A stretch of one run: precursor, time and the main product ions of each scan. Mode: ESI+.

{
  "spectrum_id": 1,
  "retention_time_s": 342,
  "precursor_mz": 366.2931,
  "ions": [[93.085,859],[161.095,699],[162.881,779],[172.904,719],[177.091,719],[195.100,899],[247.090,939],[248.165,899],[267.165,799],[270.065,919],[293.218,899],[297.345,719],[309.685,799],[310.071,819],[345.894,739],[355.833,859],[364.215,999],[364.338,879]]
}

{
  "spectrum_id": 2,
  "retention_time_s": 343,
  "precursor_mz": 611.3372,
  "ions": [[157.101,410],[167.105,579],[179.085,450],[194.998,410],[201.123,460],[215.099,460],[259.138,500],[280.159,480],[295.191,480],[365.135,969],[429.252,440],[506.767,579],[591.322,420],[593.322,430],[596.332,460],[597.341,490],[609.315,659],[611.334,999]]
}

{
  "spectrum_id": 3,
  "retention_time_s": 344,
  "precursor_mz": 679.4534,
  "ions": [[142.954,227],[239.162,254],[265.103,204],[269.075,232],[337.105,368],[345.383,223],[355.199,204],[365.128,440],[390.874,227],[437.186,232],[437.213,227],[471.173,263],[605.325,241],[633.873,213],[675.345,213],[677.389,536],[677.413,350],[679.456,999]]
}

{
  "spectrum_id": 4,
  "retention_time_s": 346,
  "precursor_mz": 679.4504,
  "ions": [[179.176,494],[184.071,517],[207.120,551],[217.264,494],[277.176,471],[300.291,700],[335.206,448],[337.191,459],[365.135,723],[454.236,505],[498.734,574],[596.546,574],[605.274,528],[613.312,540],[624.392,459],[641.406,586],[658.414,999],[677.378,609]]
}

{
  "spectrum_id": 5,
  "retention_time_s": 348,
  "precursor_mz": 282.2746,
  "ions": [[107.094,999],[125.092,870],[126.954,666],[169.151,222],[169.835,629],[198.215,629],[201.166,611],[217.126,851],[223.165,999],[233.000,370],[236.198,388],[243.230,592],[252.264,629],[263.198,629],[264.268,722],[267.057,666]]
}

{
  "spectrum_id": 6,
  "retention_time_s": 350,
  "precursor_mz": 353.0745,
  "ions": [[97.061,337],[104.965,300],[105.034,475],[120.999,662],[145.101,600],[193.979,512],[195.952,362],[211.980,412],[263.224,512],[265.256,262],[295.184,524],[322.152,575],[331.314,800],[337.104,387],[337.272,537],[351.111,337],[351.209,999]]
}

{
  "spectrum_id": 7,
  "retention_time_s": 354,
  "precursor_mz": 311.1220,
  "ions": [[105.038,158],[120.123,112],[123.077,122],[142.936,189],[144.933,144],[163.069,180],[197.023,103],[215.061,211],[235.895,162],[253.172,225],[271.214,216],[292.199,99],[293.217,171],[295.238,140],[309.136,130],[309.167,135],[309.213,149],[311.125,999]]
}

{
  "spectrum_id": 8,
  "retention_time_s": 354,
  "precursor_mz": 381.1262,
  "ions": [[105.964,535],[111.039,874],[145.944,767],[163.151,285],[175.062,732],[209.940,250],[221.118,892],[249.157,821],[252.163,428],[254.164,999],[311.113,535],[343.136,910],[346.275,732],[349.181,464],[350.674,571],[355.097,660],[379.068,375],[379.204,535]]
}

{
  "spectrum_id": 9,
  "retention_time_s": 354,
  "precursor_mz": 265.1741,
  "ions": [[97.022,672],[145.106,637],[151.073,586],[153.091,586],[171.111,810],[227.059,999],[227.104,500],[228.098,930],[229.197,568],[248.174,551],[252.865,568],[263.117,792]]
}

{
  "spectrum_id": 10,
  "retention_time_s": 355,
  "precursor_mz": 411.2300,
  "ions": [[108.091,79],[157.069,66],[167.074,79],[251.197,95],[312.139,85],[330.178,72],[338.171,87],[343.125,85],[362.399,87],[370.266,128],[379.243,74],[380.725,89],[395.178,62],[396.144,66],[409.186,157],[409.201,89],[409.325,114],[411.235,999]]
}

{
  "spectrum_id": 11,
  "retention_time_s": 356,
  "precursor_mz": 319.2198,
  "ions": [[135.051,500],[155.142,822],[159.088,693],[193.156,596],[207.203,500],[260.165,177],[268.106,999],[284.181,628],[298.132,725],[299.095,435],[299.174,564],[300.159,516],[300.263,435],[307.206,403],[316.316,693],[317.177,419],[317.209,209],[317.336,854]]
}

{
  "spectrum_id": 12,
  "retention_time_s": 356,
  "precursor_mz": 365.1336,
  "ions": [[109.066,98],[132.104,80],[156.038,129],[216.189,100],[221.121,100],[227.059,82],[235.284,113],[242.098,129],[272.139,131],[281.287,116],[322.151,96],[323.124,111],[327.129,91],[340.848,87],[349.245,105],[363.205,80],[363.248,93],[365.135,999]]
}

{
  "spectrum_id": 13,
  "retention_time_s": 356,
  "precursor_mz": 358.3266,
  "ions": [[142.056,153],[163.077,166],[174.129,163],[182.111,146],[259.277,150],[264.239,146],[278.141,153],[287.277,140],[302.243,150],[308.112,176],[322.312,999],[323.312,257],[323.358,140],[335.680,163],[340.325,319],[341.176,146],[341.241,267],[341.297,172]]
}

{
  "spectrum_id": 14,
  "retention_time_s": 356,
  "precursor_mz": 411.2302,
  "ions": [[140.016,116],[219.167,116],[227.060,131],[231.139,131],[240.963,138],[257.185,120],[269.183,116],[290.345,160],[298.156,120],[333.194,156],[355.132,105],[360.757,120],[364.722,124],[375.270,134],[401.180,131],[409.160,109],[409.203,243],[411.236,999]]
}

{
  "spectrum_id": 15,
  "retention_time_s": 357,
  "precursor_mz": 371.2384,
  "ions": [[125.099,671],[171.104,688],[172.107,769],[189.241,769],[197.155,704],[227.128,999],[255.236,622],[288.131,606],[305.223,573],[312.108,704],[320.276,655],[323.672,671],[329.192,688],[340.258,622],[351.156,704],[366.184,573],[369.179,590],[369.261,688]]
}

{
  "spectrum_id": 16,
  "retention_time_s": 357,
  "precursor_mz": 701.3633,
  "ions": [[149.135,582],[195.092,632],[213.119,999],[217.226,758],[227.123,619],[295.160,645],[313.170,569],[337.104,670],[353.247,594],[365.221,594],[392.213,847],[402.988,607],[417.020,771],[514.314,645],[539.309,822],[548.235,569],[684.396,847],[699.386,721]]
}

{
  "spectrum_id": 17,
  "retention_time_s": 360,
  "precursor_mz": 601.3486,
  "ions": [[93.922,373],[125.097,460],[163.173,365],[171.103,349],[227.125,571],[259.164,349],[261.119,729],[318.152,389],[353.026,380],[383.027,373],[397.217,595],[410.239,389],[413.248,507],[416.227,999],[583.281,389],[593.788,547],[599.337,380],[599.351,468]]
}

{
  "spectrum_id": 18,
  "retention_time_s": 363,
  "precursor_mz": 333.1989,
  "ions": [[92.031,890],[109.103,872],[149.061,799],[151.100,999],[154.948,872],[165.129,581],[167.877,781],[171.038,781],[263.740,563],[264.161,363],[264.274,327],[264.792,309],[273.164,690],[293.176,618],[315.193,799],[328.404,636],[331.068,490],[331.185,690]]
}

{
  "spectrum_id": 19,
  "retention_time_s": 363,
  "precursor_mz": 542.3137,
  "ions": [[141.058,406],[149.091,289],[219.178,320],[243.115,336],[321.209,328],[371.243,320],[399.228,297],[427.222,382],[498.485,375],[499.348,382],[506.095,312],[507.502,367],[525.303,406],[539.313,297],[540.286,351],[540.386,351],[540.401,312],[542.319,999]]
}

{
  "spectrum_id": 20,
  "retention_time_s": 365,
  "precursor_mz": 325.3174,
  "ions": [[107.002,94],[125.099,106],[125.106,97],[125.111,115],[136.052,90],[150.917,106],[183.152,92],[193.146,120],[207.183,122],[211.176,92],[226.086,106],[263.159,134],[281.292,283],[285.280,106],[296.296,108],[303.302,134],[323.206,139],[325.320,999]]
}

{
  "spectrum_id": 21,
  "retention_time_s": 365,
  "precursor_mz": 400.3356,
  "ions": [[103.972,139],[145.101,128],[178.894,136],[191.046,114],[191.118,163],[196.072,161],[219.225,147],[276.842,122],[281.252,185],[282.279,305],[290.077,150],[296.290,136],[317.177,131],[318.167,142],[338.101,147],[358.146,136],[398.700,144],[400.338,999]]
}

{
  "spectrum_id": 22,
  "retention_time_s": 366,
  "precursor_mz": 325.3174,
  "ions": [[105.965,136],[111.090,106],[125.110,120],[134.869,150],[167.154,153],[181.167,117],[195.101,109],[211.176,120],[218.122,122],[225.194,103],[230.117,117],[273.221,100],[281.298,103],[282.908,128],[284.303,109],[307.201,134],[323.217,111],[325.321,999]]
}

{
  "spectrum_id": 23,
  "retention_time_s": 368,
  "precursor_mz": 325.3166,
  "ions": [[137.101,686],[141.104,744],[163.003,881],[177.160,705],[189.890,784],[197.161,764],[210.102,842],[239.208,686],[249.267,940],[251.071,940],[265.136,784],[267.256,999],[281.290,803],[282.249,842],[283.166,940],[303.292,705],[305.062,764],[310.306,705]]
}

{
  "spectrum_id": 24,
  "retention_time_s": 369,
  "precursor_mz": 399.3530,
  "ions": [[95.093,53],[119.085,48],[201.002,48],[211.086,52],[215.064,48],[266.148,59],[282.278,49],[296.295,999],[297.297,120],[324.130,50],[355.139,49],[360.156,47],[361.279,46],[376.153,54],[388.775,53],[390.724,64],[392.946,50],[396.965,49]]
}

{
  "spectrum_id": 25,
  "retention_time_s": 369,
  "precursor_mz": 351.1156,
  "ions": [[103.059,543],[104.998,558],[175.086,543],[195.101,543],[202.016,999],[223.133,411],[245.077,529],[253.144,514],[279.204,441],[309.196,852],[311.204,720],[313.300,529],[313.325,602],[320.664,646],[331.196,661],[331.297,587],[333.201,543],[349.239,529]]
}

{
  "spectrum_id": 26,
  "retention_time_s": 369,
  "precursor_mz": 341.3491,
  "ions": [[105.031,421],[121.102,185],[127.079,164],[162.914,134],[163.078,280],[195.034,182],[239.236,160],[247.251,178],[295.194,134],[296.293,189],[297.287,153],[305.240,156],[312.741,142],[323.265,120],[338.142,124],[339.117,233],[339.246,142],[341.352,999]]
}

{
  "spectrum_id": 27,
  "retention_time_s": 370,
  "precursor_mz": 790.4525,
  "ions": [[95.075,179],[245.146,138],[261.715,141],[418.208,179],[429.249,135],[512.267,144],[607.309,146],[678.089,146],[724.932,135],[743.580,152],[774.394,135],[779.471,141],[787.387,135],[787.474,132],[788.448,231],[788.485,340],[788.908,144],[790.454,999]]
}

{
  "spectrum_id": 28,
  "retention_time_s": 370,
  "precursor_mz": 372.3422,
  "ions": [[148.123,145],[247.082,149],[253.254,194],[279.228,129],[298.143,139],[307.375,178],[320.172,162],[336.327,999],[336.392,152],[337.329,301],[342.144,129],[354.179,136],[354.336,475],[355.344,142],[356.349,136],[359.707,129],[364.221,133],[372.341,239]]
}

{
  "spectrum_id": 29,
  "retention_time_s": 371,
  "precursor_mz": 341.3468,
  "ions": [[97.100,363],[105.037,301],[163.074,725],[179.142,389],[181.124,283],[224.213,389],[259.982,425],[265.256,319],[266.889,477],[296.297,999],[305.188,310],[305.250,354],[320.240,531],[323.258,425],[337.974,327],[339.112,310],[339.247,301],[339.410,301]]
}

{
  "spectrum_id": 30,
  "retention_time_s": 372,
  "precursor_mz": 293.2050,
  "ions": [[117.091,156],[129.089,223],[131.098,150],[147.115,295],[149.033,271],[163.110,235],[181.089,235],[229.987,199],[233.085,193],[240.096,211],[241.198,247],[251.169,217],[255.073,223],[276.190,169],[290.987,199],[291.112,223],[291.195,578],[293.207,999]]
}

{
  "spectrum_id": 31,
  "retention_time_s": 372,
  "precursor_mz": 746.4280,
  "ions": [[163.121,481],[177.126,463],[209.151,436],[293.215,436],[337.097,445],[372.345,445],[484.377,463],[557.332,472],[558.813,500],[587.340,608],[653.379,545],[701.081,454],[726.427,590],[738.418,463],[743.404,999],[743.944,436],[744.397,808],[744.474,736]]
}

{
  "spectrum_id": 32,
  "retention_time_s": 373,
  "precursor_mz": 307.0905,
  "ions": [[105.037,382],[137.104,309],[141.987,342],[163.077,999],[164.080,315],[165.017,262],[195.098,302],[215.274,215],[227.057,282],[234.077,228],[241.118,215],[258.867,208],[277.153,288],[282.939,322],[291.190,275],[294.098,221],[305.132,174],[305.212,510]]
}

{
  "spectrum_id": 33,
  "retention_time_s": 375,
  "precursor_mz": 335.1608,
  "ions": [[123.044,580],[151.091,648],[253.208,999],[254.214,405],[255.989,446],[279.015,513],[292.077,459],[315.185,526],[333.158,378],[333.212,432],[333.354,459]]
}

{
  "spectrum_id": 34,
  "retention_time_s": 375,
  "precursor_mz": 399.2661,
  "ions": [[151.071,171],[157.112,162],[212.077,162],[243.115,158],[245.136,207],[253.081,189],[281.104,185],[296.298,180],[300.177,194],[311.303,243],[357.147,333],[358.148,257],[359.152,158],[367.212,158],[375.135,185],[377.428,162],[380.314,171],[399.268,999]]
}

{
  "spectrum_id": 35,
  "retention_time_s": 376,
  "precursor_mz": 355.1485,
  "ions": [[111.061,410],[169.032,331],[187.228,374],[230.757,316],[260.168,410],[268.119,309],[312.139,324],[313.190,999],[314.178,324],[331.194,568],[331.310,316],[332.208,546],[332.301,367],[333.198,352],[345.177,417],[353.216,338],[353.274,359],[353.342,316]]
}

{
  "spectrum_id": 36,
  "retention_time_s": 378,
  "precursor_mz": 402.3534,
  "ions": [[97.104,122],[131.082,141],[134.086,125],[146.112,144],[151.139,132],[213.017,135],[213.126,132],[239.234,150],[240.176,125],[245.058,144],[257.175,147],[283.265,288],[284.261,128],[310.033,128],[341.194,125],[384.295,153],[400.359,135],[402.359,999]]
}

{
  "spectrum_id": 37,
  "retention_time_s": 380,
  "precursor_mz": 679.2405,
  "ions": [[107.082,257],[185.080,280],[272.179,356],[299.240,263],[337.101,976],[337.203,275],[338.111,812],[341.255,362],[353.214,286],[365.136,999],[366.133,777],[367.156,269],[407.298,257],[471.354,269],[505.254,269],[563.348,257],[677.322,257],[677.534,380]]
}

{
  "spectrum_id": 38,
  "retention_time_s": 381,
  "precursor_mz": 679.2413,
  "ions": [[157.059,229],[249.226,210],[259.119,229],[283.280,224],[313.209,205],[337.106,999],[338.105,297],[340.151,263],[365.049,224],[365.131,784],[366.130,409],[440.217,205],[469.256,244],[471.311,278],[499.304,448],[541.354,205],[668.895,214],[677.335,200]]
}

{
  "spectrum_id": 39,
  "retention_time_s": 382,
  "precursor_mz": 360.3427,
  "ions": [[105.034,79],[123.040,123],[163.078,530],[218.031,130],[223.091,103],[286.172,101],[310.036,96],[312.248,118],[317.213,88],[323.300,128],[324.234,118],[324.319,103],[342.340,314],[343.326,101],[349.204,110],[358.150,160],[358.340,101],[360.347,999]]
}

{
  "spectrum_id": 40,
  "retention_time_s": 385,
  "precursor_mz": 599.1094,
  "ions": [[113.100,237],[150.035,207],[158.113,212],[189.019,222],[227.122,212],[230.917,252],[247.172,318],[250.147,232],[265.190,267],[341.073,237],[413.199,202],[414.262,293],[483.758,272],[578.140,373],[580.172,192],[596.293,212],[597.365,409],[599.118,999]]
}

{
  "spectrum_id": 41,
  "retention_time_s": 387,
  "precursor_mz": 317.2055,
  "ions": [[83.076,413],[105.035,826],[125.103,999],[149.057,706],[160.028,878],[207.183,275],[217.155,551],[221.086,706],[237.226,603],[245.229,637],[249.182,672],[250.932,586],[253.213,603],[258.111,689],[299.952,637],[305.316,775],[315.190,620],[315.344,482]]
}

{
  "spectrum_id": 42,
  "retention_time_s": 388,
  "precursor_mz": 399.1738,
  "ions": [[88.953,130],[97.100,297],[99.065,116],[109.106,232],[142.949,326],[163.073,232],[164.077,369],[193.018,340],[225.037,174],[243.211,463],[283.143,282],[283.262,999],[337.290,224],[359.179,376],[364.300,340],[379.247,398],[391.279,347],[397.290,224]]
}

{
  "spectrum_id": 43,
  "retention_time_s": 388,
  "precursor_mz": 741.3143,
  "ions": [[123.161,47],[142.940,45],[196.094,45],[268.217,47],[295.218,43],[305.205,55],[319.233,75],[365.136,69],[382.335,50],[399.179,999],[400.181,291],[401.174,209],[481.415,43],[496.235,43],[703.379,43],[707.407,48],[738.430,44],[739.320,45]]
}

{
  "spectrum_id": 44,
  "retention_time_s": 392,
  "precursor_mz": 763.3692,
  "ions": [[110.118,85],[133.090,87],[161.106,98],[163.072,128],[284.329,87],[285.314,89],[321.143,153],[341.270,100],[353.678,107],[365.083,90],[365.139,268],[367.132,102],[419.175,287],[421.233,999],[422.226,219],[423.239,145],[706.386,104],[760.464,107]]
}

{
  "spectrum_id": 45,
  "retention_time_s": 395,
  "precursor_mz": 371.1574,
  "ions": [[114.063,108],[188.133,101],[195.098,128],[236.890,101],[261.161,137],[270.919,108],[288.131,106],[289.277,103],[319.295,135],[328.203,115],[329.204,88],[331.188,110],[335.301,88],[338.321,93],[346.223,125],[347.213,155],[365.212,128],[371.160,999]]
}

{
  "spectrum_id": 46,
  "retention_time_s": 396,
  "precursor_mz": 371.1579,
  "ions": [[113.070,65],[164.047,53],[169.200,50],[207.903,57],[209.104,50],[243.959,55],[245.164,49],[262.107,56],[283.266,80],[284.044,62],[301.101,50],[328.203,53],[338.341,87],[346.202,67],[349.720,58],[351.304,53],[368.712,55],[371.163,999]]
}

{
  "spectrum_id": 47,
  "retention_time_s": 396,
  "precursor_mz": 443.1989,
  "ions": [[119.087,150],[174.994,166],[195.115,150],[222.984,133],[225.123,203],[228.203,160],[257.251,156],[258.181,137],[289.148,140],[290.070,170],[312.659,163],[363.252,137],[363.308,476],[364.313,230],[411.857,163],[417.283,140],[427.295,160],[443.204,999]]
}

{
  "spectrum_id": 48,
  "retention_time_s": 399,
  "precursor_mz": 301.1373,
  "ions": [[158.043,705],[173.132,901],[179.184,843],[185.123,608],[194.106,431],[221.103,509],[243.171,705],[245.072,686],[257.248,666],[259.103,705],[271.178,999],[279.151,118],[285.169,764],[298.111,274]]
}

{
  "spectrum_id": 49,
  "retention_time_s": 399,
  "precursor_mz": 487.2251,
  "ions": [[133.984,103],[177.104,110],[177.128,101],[195.139,115],[213.109,101],[222.975,99],[249.116,124],[352.327,128],[373.363,108],[407.269,101],[419.172,121],[442.186,101],[443.188,101],[453.353,105],[466.204,101],[481.698,101],[485.292,110],[487.229,999]]
}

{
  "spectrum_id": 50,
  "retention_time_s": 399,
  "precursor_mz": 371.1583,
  "ions": [[198.128,81],[204.838,87],[213.048,83],[231.211,81],[238.218,79],[247.031,85],[265.258,83],[301.143,155],[319.300,81],[325.331,85],[328.210,124],[338.332,100],[345.209,96],[356.352,214],[358.157,109],[369.166,190],[369.385,183],[371.162,999]]
}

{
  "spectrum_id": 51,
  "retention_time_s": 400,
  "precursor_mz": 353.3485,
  "ions": [[98.083,158],[125.106,138],[211.178,148],[225.194,135],[237.236,145],[238.116,151],[245.092,151],[253.131,135],[257.146,164],[283.196,145],[309.104,148],[310.348,145],[318.291,151],[324.294,158],[324.323,197],[325.324,145],[351.219,145],[353.350,999]]
}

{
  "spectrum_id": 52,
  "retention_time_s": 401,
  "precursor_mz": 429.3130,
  "ions": [[121.103,342],[127.073,315],[127.873,397],[183.179,281],[254.253,342],[309.270,616],[310.286,363],[310.312,568],[325.330,301],[335.301,301],[345.676,370],[367.113,315],[367.197,308],[375.713,301],[410.256,328],[410.320,287],[426.733,376],[429.316,999]]
}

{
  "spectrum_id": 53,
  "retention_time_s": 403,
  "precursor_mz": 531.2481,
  "ions": [[133.083,142],[142.937,142],[245.139,148],[257.253,170],[259.151,142],[283.182,242],[371.243,154],[403.183,142],[451.301,130],[451.362,297],[452.369,139],[499.792,145],[510.205,142],[511.316,136],[513.347,194],[515.333,130],[529.298,166],[531.254,999]]
}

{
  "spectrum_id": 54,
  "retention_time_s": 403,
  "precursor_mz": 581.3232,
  "ions": [[117.093,123],[233.066,120],[241.222,141],[299.050,141],[327.064,126],[330.123,148],[365.132,126],[421.114,132],[425.229,132],[443.232,129],[505.227,120],[520.257,129],[522.388,157],[525.340,123],[559.306,141],[572.277,175],[579.305,234],[581.331,999]]
}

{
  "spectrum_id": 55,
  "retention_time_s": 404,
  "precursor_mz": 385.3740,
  "ions": [[93.054,393],[127.075,290],[190.051,258],[224.842,309],[238.082,303],[263.175,341],[273.158,284],[283.264,225],[301.267,213],[324.328,999],[325.332,348],[327.122,219],[327.251,213],[329.733,258],[345.161,258],[347.235,290],[383.144,277],[383.205,206]]
}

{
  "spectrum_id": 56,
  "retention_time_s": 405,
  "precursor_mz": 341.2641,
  "ions": [[105.030,251],[135.049,236],[142.939,193],[162.141,188],[163.076,652],[164.072,203],[225.075,275],[279.238,208],[285.149,227],[296.327,217],[309.248,294],[319.030,275],[322.209,193],[323.729,212],[339.153,758],[339.252,386],[339.347,362],[341.266,999]]
}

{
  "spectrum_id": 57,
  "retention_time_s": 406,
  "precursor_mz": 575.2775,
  "ions": [[95.021,209],[177.112,205],[193.044,320],[216.134,201],[235.156,221],[239.093,229],[253.147,201],[265.091,186],[437.799,186],[455.339,233],[472.341,194],[495.389,355],[496.386,213],[511.340,190],[572.450,249],[573.389,209],[573.468,296],[575.281,999]]
}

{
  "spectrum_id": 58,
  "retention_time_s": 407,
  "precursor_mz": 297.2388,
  "ions": [[92.977,338],[105.077,346],[106.870,421],[109.104,330],[111.117,436],[153.125,383],[154.125,323],[161.103,346],[167.139,699],[169.152,338],[170.165,346],[183.136,563],[219.211,421],[251.240,999],[252.240,368],[257.249,608],[261.223,323],[279.229,841]]
}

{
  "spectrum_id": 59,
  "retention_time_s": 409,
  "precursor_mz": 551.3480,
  "ions": [[125.064,56],[127.037,68],[156.075,40],[184.107,40],[188.098,48],[190.131,39],[199.094,40],[227.141,47],[232.123,61],[251.128,48],[439.157,39],[465.239,39],[473.338,47],[529.514,40],[531.228,41],[531.380,56],[548.363,59],[551.354,999]]
}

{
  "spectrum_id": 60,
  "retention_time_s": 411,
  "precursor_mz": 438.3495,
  "ions": [[87.901,83],[114.095,87],[121.065,104],[199.119,93],[227.132,81],[249.909,78],[280.900,89],[340.702,93],[371.178,74],[391.768,81],[395.183,76],[401.164,102],[407.721,93],[409.108,89],[418.204,83],[435.229,85],[435.303,79],[438.355,999]]
}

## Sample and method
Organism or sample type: Homo sapiens
Acquired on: maXis
Material: skin swab
Extract: ethanol-water (1:1)
Clinical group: healthy
Method: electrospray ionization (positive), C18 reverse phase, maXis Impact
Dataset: 3D molecular analysis of skin surface -man -Woman. MS/MS Data
